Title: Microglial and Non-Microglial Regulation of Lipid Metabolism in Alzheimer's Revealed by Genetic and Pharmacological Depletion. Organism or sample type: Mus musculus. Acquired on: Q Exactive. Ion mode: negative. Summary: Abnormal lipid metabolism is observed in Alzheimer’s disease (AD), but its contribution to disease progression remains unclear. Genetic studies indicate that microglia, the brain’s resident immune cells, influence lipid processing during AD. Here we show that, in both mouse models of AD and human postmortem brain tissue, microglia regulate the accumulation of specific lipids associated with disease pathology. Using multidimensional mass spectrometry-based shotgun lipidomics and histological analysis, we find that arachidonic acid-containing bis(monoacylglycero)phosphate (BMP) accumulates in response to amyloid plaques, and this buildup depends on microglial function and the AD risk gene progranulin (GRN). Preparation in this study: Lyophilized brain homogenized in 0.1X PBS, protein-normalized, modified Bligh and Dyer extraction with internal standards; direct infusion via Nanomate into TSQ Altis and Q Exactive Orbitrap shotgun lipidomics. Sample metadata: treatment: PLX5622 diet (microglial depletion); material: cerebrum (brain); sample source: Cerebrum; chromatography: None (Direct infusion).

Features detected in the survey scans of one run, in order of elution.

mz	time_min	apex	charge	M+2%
575.466	1.93	2.6e4	-	-
685.515	1.93	2.5e4	-	-
747.496	1.93	2.5e4	-	-
855.651	1.93	2.5e4	-	-
954.840	1.93	2.5e4	-	-
794.568	1.93	2.5e4	-	-
623.466	1.93	2.5e4	-	-
651.134	1.93	2.4e4	-	-
835.585	1.93	2.4e4	-	-
965.849	1.93	2.4e4	-	-
566.521	1.93	2.4e4	-	-
740.009	1.93	2.3e4	-	-
609.452	1.93	2.3e4	-	-
684.540	1.93	2.2e4	-	-
796.484	1.93	2.2e4	2	-
621.451	1.93	2.2e4	-	-
587.503	1.93	2.2e4	-	-
708.944	1.93	2.2e4	-	-
860.542	1.93	2.1e4	-	-
555.440	1.93	2.1e4	-	-
852.573	1.93	2.1e4	-	-
767.936	1.93	2.1e4	-	-
833.929	1.93	2.0e4	-	-
830.590	1.93	2.0e4	-	-
890.929	1.93	2.0e4	-	-
907.532	1.93	1.8e4	-	-
721.861	1.93	1.8e4	-	-
640.947	1.93	1.8e4	-	-
778.900	1.93	1.7e4	-	-
785.551	1.93	1.7e4	-	-
627.451	1.93	1.6e4	-	-
566.969	1.93	1.5e4	-	-
656.941	1.93	1.5e4	-	-
578.273	1.94	2.9e4	-	-
890.636	1.96	1.0e5	1	-
738.500	1.96	8.8e4	-	-
749.493	1.96	8.5e4	2	-
736.484	1.96	8.2e4	-	-
735.477	1.96	6.7e4	-	-
812.542	1.96	5.7e4	-	-
726.542	1.96	4.9e4	-	-
695.476	1.96	4.8e4	-	-
817.578	1.96	4.4e4	-	-
772.527	1.96	3.4e4	-	-
835.572	1.96	1.8e4	-	-
723.477	1.97	5.7e4	-	-
905.619	1.97	4.3e4	-	-
568.537	1.97	2.3e4	-	-
850.521	1.97	2.2e4	-	-
678.907	1.97	2.2e4	-	-
857.929	1.97	2.1e4	-	-
721.461	1.97	2.1e4	-	-
940.827	1.97	2.1e4	-	-
822.541	1.97	2.0e4	-	-
674.396	1.97	1.9e4	-	-
754.573	1.97	1.6e4	-	-
836.576	1.97	1.6e4	-	-
911.558	1.97	1.6e4	-	-
818.840	1.97	1.5e4	-	-
674.943	1.97	1.5e4	-	-
663.950	2.00	1.5e4	-	-
808.548	2.02	5.1e4	-	-
800.542	2.02	2.2e4	-	-
587.319	2.02	2.0e4	-	-
782.432	2.02	1.9e4	-	-
746.971	2.02	1.9e4	-	-
816.530	2.02	1.6e4	-	-
694.635	2.03	1.9e4	-	-
600.944	2.04	1.5e4	-	-
982.840	2.05	3.9e4	-	-
678.402	2.05	3.1e4	-	-
741.382	2.05	3.0e4	1	-
617.945	2.05	2.6e4	-	-
680.954	2.05	2.6e4	-	-
776.557	2.05	2.1e4	-	-
696.466	2.05	1.8e4	-	-
780.528	2.05	1.8e4	-	-
576.447	2.05	1.7e4	-	-
708.944	2.05	1.7e4	-	-
628.910	2.05	1.6e4	-	-
973.549	2.05	1.6e4	-	-
876.428	2.06	2.9e4	-	-
600.511	2.06	2.1e4	-	-
750.935	2.06	1.7e4	-	-
730.546	2.06	1.5e4	-	-
593.492	2.06	1.5e4	-	-
645.447	2.06	1.5e4	-	-
575.945	2.07	4.9e4	-	-
772.396	2.07	1.7e4	-	-
809.551	2.07	1.7e4	-	-
800.931	2.07	1.6e4	-	-
574.313	2.08	4.7e4	-	-
842.588	2.08	4.1e4	-	-
565.518	2.08	3.9e4	-	-
723.978	2.08	3.1e4	-	-
734.970	2.08	3.0e4	-	-
580.962	2.08	2.7e4	-	-
584.949	2.08	2.6e4	-	-
944.821	2.08	1.8e4	-	-
674.942	2.08	1.6e4	-	-
